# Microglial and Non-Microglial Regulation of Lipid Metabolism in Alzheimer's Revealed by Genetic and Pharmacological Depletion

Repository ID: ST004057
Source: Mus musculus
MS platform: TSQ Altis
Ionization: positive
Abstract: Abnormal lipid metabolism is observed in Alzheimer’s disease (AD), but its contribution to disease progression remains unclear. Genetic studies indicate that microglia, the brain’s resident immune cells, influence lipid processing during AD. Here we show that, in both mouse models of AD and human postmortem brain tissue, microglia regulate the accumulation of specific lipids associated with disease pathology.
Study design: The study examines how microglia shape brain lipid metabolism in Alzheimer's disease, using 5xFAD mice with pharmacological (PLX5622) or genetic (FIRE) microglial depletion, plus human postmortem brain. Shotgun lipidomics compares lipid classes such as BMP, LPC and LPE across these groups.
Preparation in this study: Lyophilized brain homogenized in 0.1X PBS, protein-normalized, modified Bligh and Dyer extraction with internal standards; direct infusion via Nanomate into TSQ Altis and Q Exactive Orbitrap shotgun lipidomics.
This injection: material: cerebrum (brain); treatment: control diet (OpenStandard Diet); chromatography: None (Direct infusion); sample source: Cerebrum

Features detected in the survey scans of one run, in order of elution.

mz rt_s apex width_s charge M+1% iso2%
895.4 47 1.2e5 12 - - -
951.2 47 1.2e5 19 - - -
502.9 47 1.0e5 15 - - -
615.0 47 1.0e5 7 - - -
966.3 47 9.7e4 14 - - -
986.5 47 9.3e4 12 - - -
503.8 47 8.9e4 19 - - -
946.6 48 1.2e5 41 - - -
535.2 48 1.1e5 17 - - -
516.6 48 1.0e5 7 - - -
528.6 48 9.4e4 12 - - -
640.6 48 9.2e4 6 - - -
972.4 49 9.3e4 8 - - -
544.2 50 3.6e5 4 - - -
900.0 50 1.1e5 16 - - -
574.9 50 1.1e5 13 - - -
714.3 50 1.1e5 7 - - -
650.4 50 9.1e4 12 - - -
868.5 51 3.7e5 6 - - -
825.8 51 1.6e5 6 - - -
944.6 51 1.2e5 11 - - -
894.7 51 9.8e4 8 - - -
928.8 51 8.5e4 8 - - -
989.6 51 8.3e4 8 - - -
829.3 52 1.2e5 6 - - -
909.2 52 9.7e4 6 - - -
984.4 52 8.1e4 4 - - -
931.4 53 2.3e5 8 - - -
531.2 53 1.9e5 9 - - -
914.0 53 1.7e5 11 - - -
965.9 53 7.9e4 7 - - -
901.1 54 1.1e5 25 - - -
994.4 54 9.9e4 14 - - -
